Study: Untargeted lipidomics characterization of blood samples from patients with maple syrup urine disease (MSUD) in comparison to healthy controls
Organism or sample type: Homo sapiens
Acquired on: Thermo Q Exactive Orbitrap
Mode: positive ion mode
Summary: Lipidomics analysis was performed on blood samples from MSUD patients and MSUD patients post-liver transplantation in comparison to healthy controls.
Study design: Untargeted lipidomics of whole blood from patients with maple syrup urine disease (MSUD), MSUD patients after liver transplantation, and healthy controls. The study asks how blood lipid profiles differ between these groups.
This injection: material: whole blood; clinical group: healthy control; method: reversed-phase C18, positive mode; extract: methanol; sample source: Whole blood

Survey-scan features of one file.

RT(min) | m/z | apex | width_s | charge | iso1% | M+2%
1.64 | 360.362 | 6.8e4 | 13 | 1 | 29 | -
1.64 | 399.308 | 5.3e4 | 68 | - | - | -
1.64 | 311.104 | 5.0e4 | 31 | - | - | -
1.64 | 716.553 | 4.6e4 | 7 | - | - | -
1.64 | 352.321 | 4.6e4 | 14 | - | - | -
1.64 | 447.346 | 4.5e4 | 27 | - | - | -
1.64 | 289.273 | 3.6e4 | 33 | - | - | -
1.64 | 410.374 | 3.3e4 | 7 | - | - | -
1.64 | 608.488 | 2.7e4 | 7 | - | - | -
1.64 | 237.170 | 1.7e4 | 17 | - | - | -
1.67 | 394.352 | 2.1e5 | 30 | 1 | 25 | -
1.67 | 536.371 | 1.1e5 | 5 | - | - | -
1.67 | 558.474 | 1.0e5 | 7 | - | - | -
1.67 | 251.046 | 1.0e5 | 31 | - | - | -
1.67 | 377.326 | 7.6e4 | 36 | - | - | -
1.67 | 672.525 | 7.3e4 | 7 | - | - | -
1.67 | 450.276 | 5.3e4 | 26 | 1 | 35 | -
1.67 | 317.269 | 5.0e4 | 5 | - | - | -
1.67 | 363.171 | 2.3e4 | 21 | - | - | -
1.67 | 492.365 | 2.0e4 | 14 | - | - | -
1.69 | 466.331 | 2.1e5 | 4 | - | - | -
1.69 | 531.274 | 2.1e5 | 6 | - | - | -
1.69 | 628.498 | 9.1e4 | 9 | 1 | 43 | -
1.69 | 450.355 | 9.0e4 | 4 | - | - | -
1.69 | 684.396 | 8.4e4 | 9 | 1 | 44 | -
1.69 | 439.382 | 8.3e4 | 34 | - | - | -
1.69 | 264.145 | 4.1e4 | 85 | - | - | -
1.69 | 443.334 | 4.0e4 | 73 | - | - | -
1.69 | 461.359 | 2.7e4 | 20 | - | - | -
1.69 | 420.405 | 2.0e4 | 12 | - | - | -
1.71 | 584.472 | 1.4e5 | 8 | 1 | 32 | -
1.71 | 333.300 | 7.8e4 | 31 | - | - | -
1.71 | 833.240 | 2.0e4 | 12 | - | - | -
1.71 | 315.067 | 1.8e4 | 30 | - | - | -
1.73 | 523.437 | 8.8e4 | 12 | - | - | -
1.73 | 496.376 | 8.3e4 | 4 | - | - | -
1.73 | 306.300 | 3.4e4 | 27 | - | - | -
1.73 | 425.287 | 3.2e4 | 18 | - | - | -
1.73 | 244.154 | 2.1e4 | 46 | - | - | -
1.75 | 628.355 | 2.4e5 | 5 | - | - | -
1.75 | 540.446 | 1.6e5 | 8 | - | - | -
1.75 | 131.091 | 1.4e5 | 4 | - | - | -
1.75 | 466.389 | 1.4e5 | 6 | 1 | 27 | -
1.75 | 300.289 | 1.1e5 | 5 | - | - | -
1.75 | 420.332 | 1.0e5 | 20 | 1 | 24 | -
1.75 | 350.326 | 1.0e5 | 33 | 1 | 21 | -
1.75 | 355.282 | 7.8e4 | 46 | - | - | -
1.75 | 311.256 | 5.1e4 | 21 | - | - | -
1.75 | 631.331 | 4.8e4 | 6 | - | - | -
1.75 | 449.361 | 4.7e4 | 16 | - | - | -
1.75 | 431.352 | 4.1e4 | 5 | - | - | -
1.75 | 211.133 | 4.0e4 | 118 | - | - | -
1.75 | 699.183 | 3.8e4 | 6 | 3 | 171 | -
1.75 | 316.321 | 3.7e4 | 16 | - | - | -
1.75 | 246.170 | 3.3e4 | 113 | - | - | -
1.75 | 277.128 | 3.2e4 | 92 | - | - | -
1.75 | 365.136 | 3.1e4 | 29 | - | - | -
1.75 | 261.110 | 3.1e4 | 35 | - | - | -
1.75 | 293.196 | 2.9e4 | 96 | - | - | -
1.75 | 487.360 | 2.4e4 | 20 | - | - | -
1.75 | 1129.315 | 2.3e4 | 22 | 1 | 106 | -
1.75 | 356.352 | 2.1e4 | 6 | - | - | -
1.75 | 167.034 | 1.9e4 | 10 | - | - | -
1.77 | 496.420 | 1.6e5 | 9 | 1 | 38 | -
1.77 | 698.519 | 1.5e5 | 9 | 1 | 44 | -
1.77 | 703.474 | 5.6e4 | 6 | - | - | -
1.77 | 245.186 | 5.0e4 | 131 | - | - | -
1.77 | 719.449 | 4.3e4 | 5 | - | - | -
1.77 | 714.154 | 3.9e4 | 6 | - | - | -
1.77 | 604.310 | 3.6e4 | 8 | - | - | -
1.77 | 171.138 | 3.6e4 | 51 | - | - | -
1.77 | 409.292 | 3.2e4 | 9 | - | - | -
1.77 | 772.273 | 2.8e4 | 18 | - | - | -
1.77 | 387.310 | 2.8e4 | 21 | - | - | -
1.77 | 270.279 | 2.5e4 | 16 | - | - | -
1.77 | 297.082 | 2.5e4 | 22 | - | - | -
1.77 | 243.195 | 2.2e4 | 10 | - | - | -
1.77 | 472.399 | 2.0e4 | 14 | - | - | -
1.77 | 907.258 | 1.7e4 | 14 | - | - | -
1.79 | 221.110 | 2.3e5 | 135 | - | - | -
1.79 | 452.313 | 1.6e5 | 5 | - | - | -
1.79 | 251.200 | 1.3e5 | 6 | - | - | -
1.79 | 341.305 | 1.3e5 | 9 | - | - | -
1.79 | 452.394 | 1.2e5 | 13 | 1 | 27 | -
1.79 | 739.545 | 8.8e4 | 9 | 1 | 50 | -
1.82 | 593.477 | 7.6e4 | 17 | - | - | -
1.82 | 417.373 | 7.3e4 | 8 | - | - | -
1.82 | 312.362 | 7.0e4 | 10 | - | - | -
1.82 | 492.404 | 6.2e4 | 9 | - | - | -
1.82 | 572.368 | 5.7e4 | 5 | - | - | -
1.82 | 178.123 | 4.3e4 | 131 | - | - | -
1.82 | 518.406 | 2.7e4 | 9 | - | - | -
1.82 | 277.216 | 2.1e4 | 34 | - | - | -
1.82 | 287.146 | 1.9e4 | 17 | - | - | -
1.84 | 596.415 | 2.2e5 | 4 | - | - | -
1.84 | 633.449 | 2.1e5 | 5 | 1 | 42 | -
1.84 | 278.245 | 1.9e5 | 5 | - | - | -
1.84 | 140.068 | 1.9e5 | 5 | - | - | -
1.84 | 615.459 | 1.7e5 | 4 | 1 | 41 | -
1.84 | 591.459 | 1.3e5 | 5 | - | - | -
1.84 | 326.305 | 9.1e4 | 5 | - | - | -
1.84 | 412.390 | 6.3e4 | 7 | - | - | -
1.84 | 354.336 | 5.0e4 | 7 | - | - | -
1.84 | 335.125 | 4.8e4 | 13 | - | - | -
1.84 | 202.180 | 4.6e4 | 69 | - | - | -
1.84 | 688.498 | 4.3e4 | 5 | - | - | -
1.84 | 543.402 | 4.3e4 | 17 | - | - | -
1.84 | 183.101 | 4.1e4 | 131 | - | - | -
1.84 | 369.299 | 3.9e4 | 20 | - | - | -
1.84 | 876.522 | 3.6e4 | 7 | - | - | -
1.84 | 846.548 | 2.9e4 | 8 | - | - | -
1.84 | 445.233 | 2.9e4 | 30 | - | - | -
1.84 | 590.331 | 2.7e4 | 5 | - | - | -
1.84 | 255.195 | 2.6e4 | 94 | - | - | -
1.84 | 377.228 | 2.5e4 | 14 | - | - | -
1.84 | 335.221 | 2.5e4 | 14 | - | - | -
1.84 | 435.347 | 2.5e4 | 5 | - | - | -
1.84 | 337.104 | 2.4e4 | 26 | - | - | -
1.84 | 185.117 | 2.3e4 | 94 | - | - | -
1.84 | 253.143 | 2.3e4 | 46 | - | - | -
1.84 | 391.355 | 2.2e4 | 13 | - | - | -
1.84 | 241.216 | 2.1e4 | 96 | - | - | -
1.84 | 288.180 | 2.1e4 | 34 | - | - | -
1.84 | 314.146 | 2.0e4 | 10 | - | - | -
1.86 | 385.379 | 2.5e5 | 8 | 1 | 25 | -
1.86 | 577.482 | 1.6e5 | 9 | 1 | 48 | -
1.86 | 508.340 | 1.5e5 | 5 | - | - | -
1.86 | 408.368 | 1.0e5 | 12 | 1 | 22 | -
1.86 | 297.242 | 7.3e4 | 21 | - | - | -
1.86 | 570.422 | 5.8e4 | 8 | - | - | -
1.86 | 315.253 | 5.1e4 | 8 | - | - | -
1.86 | 297.290 | 4.3e4 | 17 | - | - | -
1.86 | 547.435 | 4.1e4 | 14 | - | - | -
1.86 | 405.372 | 3.8e4 | 9 | - | - | -
1.86 | 573.451 | 3.7e4 | 9 | - | - | -
1.86 | 139.095 | 3.1e4 | 122 | - | - | -
1.86 | 806.552 | 3.1e4 | 5 | - | - | -
1.86 | 391.341 | 3.0e4 | 12 | - | - | -
1.86 | 353.341 | 2.8e4 | 13 | - | - | -
1.86 | 413.324 | 2.6e4 | 9 | - | - | -
1.86 | 586.504 | 2.5e4 | 16 | - | - | -
1.86 | 906.258 | 2.1e4 | 16 | - | - | -
1.86 | 243.159 | 2.0e4 | 27 | - | - | -
1.88 | 282.279 | 7.4e4 | 9 | - | - | -
1.88 | 168.175 | 4.9e4 | 67 | - | - | -
1.88 | 559.472 | 4.7e4 | 44 | - | - | -
1.88 | 152.107 | 4.3e4 | 103 | - | - | -
1.88 | 364.342 | 3.7e4 | 12 | - | - | -
1.88 | 331.002 | 2.6e4 | 82 | - | - | -
1.88 | 371.219 | 2.5e4 | 17 | - | - | -
1.88 | 370.368 | 2.3e4 | 10 | - | - | -
1.90 | 279.232 | 1.3e5 | 16 | 1 | 22 | -
1.90 | 435.264 | 9.8e4 | 13 | 1 | 24 | -
1.90 | 554.462 | 5.7e4 | 8 | - | - | -
1.90 | 990.729 | 5.1e4 | 8 | 1 | 58 | -
1.90 | 468.405 | 3.2e4 | 13 | - | - | -
1.90 | 1034.757 | 2.8e4 | 5 | - | - | -
1.93 | 536.407 | 2.2e5 | 4 | - | - | -
1.93 | 172.115 | 2.1e5 | 16 | - | - | -
1.93 | 369.351 | 1.5e5 | 8 | - | - | -
1.93 | 190.126 | 1.4e5 | 22 | - | - | -
1.93 | 575.467 | 1.3e5 | 12 | 1 | 34 | -
1.93 | 592.494 | 1.3e5 | 9 | 1 | 38 | -
1.93 | 554.176 | 9.8e4 | 8 | 1 | 56 | -
1.93 | 946.703 | 6.7e4 | 8 | 1 | 54 | -
1.93 | 557.457 | 6.3e4 | 8 | - | - | -
1.93 | 482.369 | 5.5e4 | 10 | 2 | 43 | -
1.93 | 232.173 | 5.1e4 | 12 | - | - | -
1.93 | 504.383 | 4.9e4 | 10 | 2 | 63 | -
1.93 | 549.451 | 2.7e4 | 14 | - | - | -
1.95 | 478.332 | 1.2e5 | 13 | 1 | 29 | -
1.95 | 902.677 | 1.0e5 | 9 | 1 | 54 | -
1.95 | 349.237 | 8.8e4 | 14 | 1 | 23 | -
1.95 | 377.211 | 6.6e4 | 12 | - | - | -
1.95 | 510.436 | 6.6e4 | 7 | - | - | -
1.95 | 505.425 | 4.0e4 | 12 | - | - | -
1.95 | 788.608 | 3.9e4 | 8 | - | - | -
1.95 | 450.300 | 2.9e4 | 10 | - | - | -
1.95 | 170.117 | 2.0e4 | 102 | - | - | -
1.97 | 369.384 | 2.3e5 | 8 | 1 | 24 | -
1.97 | 492.345 | 1.8e5 | 4 | - | - | -
1.97 | 858.650 | 1.4e5 | 8 | 1 | 51 | -
1.97 | 830.553 | 7.1e4 | 17 | - | - | -
1.97 | 579.498 | 5.0e4 | 27 | - | - | -
1.97 | 744.583 | 4.2e4 | 8 | - | - | -
1.97 | 788.542 | 3.6e4 | 7 | - | - | -
1.97 | 245.141 | 1.4e4 | 7 | - | - | -
1.99 | 770.598 | 2.4e5 | 8 | 1 | 45 | 14
1.99 | 814.624 | 1.9e5 | 8 | 1 | 49 | 14
1.99 | 619.491 | 1.4e5 | 9 | 1 | 40 | -
1.99 | 317.269 | 1.3e5 | 8 | 1 | 20 | -
1.99 | 597.508 | 1.1e5 | 10 | 1 | 38 | -
1.99 | 341.305 | 1.1e5 | 10 | - | - | -
1.99 | 281.247 | 9.8e4 | 9 | - | - | -
1.99 | 263.237 | 5.3e4 | 9 | - | - | -
1.99 | 860.527 | 5.1e4 | 13 | 1 | 48 | -
1.99 | 656.530 | 5.0e4 | 7 | - | - | -
1.99 | 700.556 | 4.7e4 | 7 | - | - | -
1.99 | 832.568 | 4.1e4 | 9 | - | - | -
1.99 | 635.465 | 3.8e4 | 9 | - | - | -
1.99 | 422.384 | 3.5e4 | 7 | - | - | -
1.99 | 334.295 | 2.9e4 | 5 | - | - | -
1.99 | 199.169 | 2.8e4 | 27 | - | - | -
1.99 | 828.537 | 2.0e4 | 5 | - | - | -
1.99 | 228.160 | 1.7e4 | 16 | - | - | -
2.01 | 299.258 | 1.0e5 | 9 | - | - | -
2.01 | 230.139 | 2.2e4 | 98 | - | - | -
2.01 | 153.102 | 1.6e4 | 13 | - | - | -
2.01 | 219.174 | 1.4e4 | 7 | - | - | -
2.03 | 568.476 | 4.7e4 | 8 | - | - | -
2.03 | 612.502 | 3.7e4 | 7 | - | - | -
2.03 | 399.325 | 3.6e4 | 8 | - | - | -
2.03 | 687.203 | 1.6e4 | 7 | - | - | -
2.06 | 654.331 | 1.4e5 | 5 | - | - | -
2.06 | 328.321 | 8.9e4 | 7 | - | - | -
2.06 | 831.556 | 3.5e4 | 14 | - | - | -
2.06 | 703.475 | 2.7e4 | 9 | - | - | -
2.06 | 814.521 | 2.3e4 | 12 | - | - | -
2.06 | 244.191 | 1.7e4 | 8 | - | - | -
2.08 | 385.235 | 1.7e5 | 8 | 1 | 26 | -
2.08 | 421.306 | 6.9e4 | 8 | - | - | -
2.08 | 524.452 | 6.6e4 | 7 | - | - | -
2.08 | 401.208 | 6.5e4 | 9 | 1 | 34 | -
2.08 | 655.562 | 6.5e4 | 9 | - | - | -
2.08 | 444.380 | 5.6e4 | 5 | - | - | -
2.08 | 473.265 | 5.4e4 | 46 | - | - | -
2.08 | 659.449 | 2.8e4 | 9 | - | - | -
2.08 | 408.310 | 2.8e4 | 8 | - | - | -
2.08 | 874.580 | 2.6e4 | 7 | - | - | -
2.08 | 265.143 | 2.4e4 | 17 | - | - | -
2.08 | 385.331 | 2.4e4 | 5 | - | - | -
2.08 | 422.326 | 2.3e4 | 8 | - | - | -
2.08 | 231.120 | 2.0e4 | 8 | - | - | -
2.08 | 301.141 | 1.9e4 | 10 | - | - | -
2.08 | 215.164 | 1.8e4 | 9 | - | - | -
2.08 | 211.144 | 1.7e4 | 12 | - | - | -
2.08 | 272.258 | 1.6e4 | 10 | - | - | -
2.10 | 812.541 | 1.1e5 | 7 | 1 | 44 | -
2.10 | 269.186 | 8.4e4 | 69 | - | - | -
2.10 | 215.125 | 7.5e4 | 120 | - | - | -
2.10 | 306.277 | 6.9e4 | 5 | - | - | -
2.10 | 599.466 | 6.4e4 | 7 | 1 | 49 | -
2.10 | 480.426 | 5.7e4 | 8 | - | - | -
2.10 | 341.269 | 4.2e4 | 8 | - | - | -
2.10 | 144.102 | 2.4e4 | 104 | - | - | -
2.10 | 512.415 | 2.4e4 | 14 | - | - | -
2.10 | 533.457 | 2.3e4 | 10 | - | - | -
2.10 | 238.093 | 2.1e4 | 42 | - | - | -
2.10 | 261.110 | 2.0e4 | 14 | - | - | -
2.10 | 290.159 | 1.7e4 | 10 | - | - | -
2.10 | 152.071 | 1.6e4 | 17 | - | - | -
2.10 | 193.122 | 1.6e4 | 18 | - | - | -
2.12 | 340.394 | 1.1e5 | 9 | - | - | -
2.12 | 844.533 | 9.8e4 | 9 | 1 | 49 | 22
2.12 | 467.237 | 4.7e4 | 5 | - | - | -
2.12 | 571.397 | 3.5e4 | 5 | - | - | -
2.12 | 229.143 | 3.3e4 | 40 | - | - | -
2.12 | 327.195 | 2.4e4 | 7 | - | - | -
2.12 | 870.549 | 2.1e4 | 8 | - | - | -
2.12 | 204.123 | 1.5e4 | 9 | - | - | -
2.14 | 409.183 | 1.6e5 | 8 | - | - | -
2.14 | 496.288 | 7.9e4 | 7 | - | - | -
2.14 | 377.269 | 5.5e4 | 10 | - | - | -
2.14 | 511.397 | 4.9e4 | 5 | - | - | -
2.14 | 436.400 | 4.3e4 | 7 | - | - | -
2.14 | 527.371 | 4.0e4 | 7 | - | - | -
2.14 | 259.151 | 3.4e4 | 79 | - | - | -
2.14 | 316.212 | 2.6e4 | 61 | - | - | -
2.14 | 277.216 | 1.5e4 | 16 | - | - | -
2.17 | 816.574 | 1.7e5 | 8 | 1 | 47 | -
2.17 | 310.310 | 1.4e5 | 5 | - | - | -
2.17 | 367.336 | 9.7e4 | 4 | - | - | -
2.17 | 628.194 | 9.0e4 | 5 | - | - | -
2.17 | 774.527 | 7.3e4 | 8 | 1 | 55 | -
2.17 | 788.543 | 6.4e4 | 9 | 1 | 52 | -
2.17 | 816.636 | 4.9e4 | 5 | - | - | -
2.17 | 381.298 | 3.2e4 | 5 | - | - | -
2.17 | 218.108 | 2.8e4 | 61 | - | - | -
2.17 | 859.588 | 2.5e4 | 7 | - | - | -
2.17 | 796.512 | 2.4e4 | 5 | - | - | -
2.17 | 872.564 | 2.3e4 | 7 | - | - | -
2.17 | 186.149 | 1.6e4 | 17 | - | - | -
2.19 | 462.415 | 1.9e5 | 10 | 1 | 34 | -
2.19 | 814.558 | 1.6e5 | 12 | 1 | 48 | -
2.19 | 467.371 | 6.5e4 | 9 | - | - | -
2.19 | 772.613 | 6.3e4 | 5 | - | - | -
2.19 | 574.483 | 4.3e4 | 10 | - | - | -
2.19 | 532.494 | 4.1e4 | 7 | - | - | -
2.19 | 445.389 | 3.6e4 | 7 | - | - | -
2.19 | 486.371 | 3.2e4 | 5 | - | - | -
2.19 | 483.344 | 3.0e4 | 7 | - | - | -
2.19 | 816.536 | 2.6e4 | 20 | - | - | -
2.21 | 932.525 | 1.6e5 | 5 | - | - | -
2.21 | 418.389 | 1.3e5 | 9 | 1 | 27 | -
2.21 | 449.361 | 7.5e4 | 5 | - | - | -
2.21 | 596.524 | 2.8e4 | 17 | - | - | -
2.21 | 137.107 | 1.8e4 | 8 | - | - | -
2.23 | 336.326 | 1.4e5 | 4 | - | - | -
2.23 | 772.511 | 4.5e4 | 12 | - | - | -
2.23 | 401.362 | 3.6e4 | 6 | - | - | -
2.23 | 834.527 | 2.7e4 | 5 | - | - | -
2.23 | 439.318 | 2.3e4 | 5 | - | - | -
2.23 | 906.258 | 1.9e4 | 8 | - | - | -
2.25 | 423.345 | 1.6e5 | 5 | - | - | -
2.25 | 982.540 | 1.6e5 | 5 | 1 | 54 | -
2.25 | 331.209 | 6.8e4 | 38 | - | - | -
2.25 | 798.527 | 6.7e4 | 15 | - | - | -
2.25 | 374.362 | 6.7e4 | 6 | - | - | -
2.25 | 399.347 | 6.6e4 | 8 | - | - | -
2.25 | 342.336 | 5.6e4 | 26 | - | - | -
2.25 | 357.336 | 5.1e4 | 5 | - | - | -
2.25 | 858.584 | 5.1e4 | 14 | - | - | -
2.25 | 197.165 | 3.1e4 | 65 | - | - | -
2.25 | 289.162 | 2.2e4 | 34 | - | - | -
2.27 | 580.433 | 2.1e5 | 4 | - | - | -
2.27 | 454.292 | 2.0e5 | 6 | - | - | -
2.27 | 819.516 | 1.7e5 | 4 | - | - | -
2.27 | 261.148 | 1.1e5 | 6 | - | - | -
2.27 | 640.535 | 9.0e4 | 5 | - | - | -
2.27 | 139.039 | 8.7e4 | 6 | - | - | -
2.27 | 329.005 | 7.0e4 | 127 | - | - | -
2.27 | 190.050 | 7.0e4 | 6 | - | - | -
2.27 | 321.206 | 4.1e4 | 5 | - | - | -
2.27 | 490.389 | 4.1e4 | 6 | - | - | -
2.27 | 315.178 | 2.5e4 | 59 | - | - | -
2.27 | 839.562 | 2.4e4 | 16 | - | - | -
2.27 | 833.240 | 2.3e4 | 39 | - | - | -
2.27 | 344.227 | 2.3e4 | 45 | - | - | -
2.30 | 463.377 | 2.0e5 | 5 | - | - | -
2.30 | 778.618 | 1.4e5 | 4 | - | - | -
2.30 | 129.055 | 1.1e5 | 5 | - | - | -
2.30 | 800.544 | 8.7e4 | 10 | 1 | 41 | -
2.30 | 840.573 | 7.2e4 | 10 | 1 | 41 | -
2.30 | 659.512 | 7.2e4 | 13 | - | - | -
2.30 | 171.102 | 5.6e4 | 40 | - | - | -
2.30 | 756.554 | 3.3e4 | 8 | - | - | -
2.30 | 327.078 | 3.3e4 | 101 | - | - | -
2.30 | 981.278 | 3.2e4 | 66 | - | - | -
2.30 | 197.117 | 2.0e4 | 26 | - | - | -
2.30 | 352.320 | 1.9e4 | 18 | - | - | -
2.30 | 384.295 | 1.9e4 | 10 | - | - | -
2.32 | 273.167 | 2.2e5 | 47 | 1 | 14 | -
2.32 | 576.498 | 1.8e5 | 5 | - | - | -
2.32 | 478.177 | 1.7e5 | 5 | - | - | -
2.32 | 231.159 | 1.3e5 | 8 | - | - | -
2.32 | 552.483 | 1.1e5 | 4 | - | - | -
2.32 | 261.131 | 8.9e4 | 42 | - | - | -
2.32 | 147.065 | 8.1e4 | 5 | - | - | -
2.32 | 561.487 | 7.9e4 | 8 | - | - | -
2.32 | 456.403 | 7.9e4 | 9 | - | - | -
2.32 | 189.112 | 7.5e4 | 5 | - | - | -
2.32 | 758.220 | 5.2e4 | 102 | - | - | -
2.32 | 413.362 | 5.1e4 | 8 | - | - | -
2.32 | 241.179 | 5.0e4 | 14 | - | - | -
2.32 | 657.234 | 4.8e4 | 5 | - | - | -
2.32 | 536.467 | 3.8e4 | 8 | - | - | -
2.32 | 186.112 | 3.3e4 | 84 | - | - | -
2.32 | 125.107 | 3.3e4 | 69 | - | - | -
2.32 | 253.191 | 3.1e4 | 79 | - | - | -
2.32 | 425.446 | 2.8e4 | 6 | - | - | -
2.32 | 300.946 | 2.6e4 | 21 | - | - | -
2.32 | 530.981 | 2.4e4 | 22 | - | - | -
2.32 | 347.183 | 2.1e4 | 20 | - | - | -
2.32 | 162.076 | 2.0e4 | 33 | - | - | -
2.32 | 260.117 | 2.0e4 | 17 | - | - | -
2.32 | 179.154 | 1.9e4 | 25 | - | - | -
2.32 | 515.008 | 1.9e4 | 13 | - | - | -
2.32 | 503.334 | 1.9e4 | 14 | - | - | -
2.34 | 157.170 | 2.2e5 | 63 | 1 | 11 | -
2.34 | 132.138 | 1.7e5 | 58 | - | - | -
2.34 | 508.457 | 1.0e5 | 5 | - | - | -
2.34 | 371.101 | 9.5e4 | 6 | - | - | -
2.34 | 838.558 | 4.1e4 | 21 | - | - | -
2.34 | 255.232 | 2.8e4 | 88 | - | - | -
2.34 | 433.004 | 2.8e4 | 21 | - | - | -
2.34 | 297.082 | 2.4e4 | 21 | - | - | -
2.34 | 461.361 | 2.4e4 | 13 | - | - | -
2.36 | 1033.764 | 8.5e4 | 4 | - | - | -
2.36 | 992.739 | 7.6e4 | 5 | - | - | -
2.36 | 463.352 | 5.9e4 | 5 | - | - | -
2.36 | 823.566 | 4.3e4 | 10 | - | - | -
2.36 | 806.559 | 3.9e4 | 6 | - | - | -
2.36 | 222.114 | 3.1e4 | 91 | - | - | -
2.36 | 366.336 | 3.1e4 | 18 | - | - | -
2.36 | 828.537 | 3.0e4 | 15 | - | - | -
2.38 | 967.529 | 2.2e5 | 4 | - | - | -
2.38 | 798.561 | 2.1e5 | 10 | 1 | 55 | -
2.38 | 627.533 | 2.1e5 | 4 | - | - | -
2.38 | 960.555 | 2.1e5 | 5 | 1 | 49 | -
2.38 | 842.589 | 1.1e5 | 12 | 1 | 43 | -
2.38 | 464.431 | 8.8e4 | 10 | - | - | -
2.38 | 312.325 | 6.8e4 | 6 | - | - | -
2.38 | 844.603 | 4.4e4 | 10 | - | - | -
2.38 | 758.530 | 3.5e4 | 18 | - | - | -
2.38 | 149.060 | 2.9e4 | 109 | - | - | -
2.40 | 396.394 | 1.1e5 | 5 | - | - | -
2.40 | 756.516 | 7.4e4 | 12 | 1 | 53 | -
2.40 | 782.531 | 6.7e4 | 12 | - | - | -
2.40 | 198.185 | 6.6e4 | 91 | - | - | -
2.40 | 213.160 | 3.4e4 | 105 | - | - | -
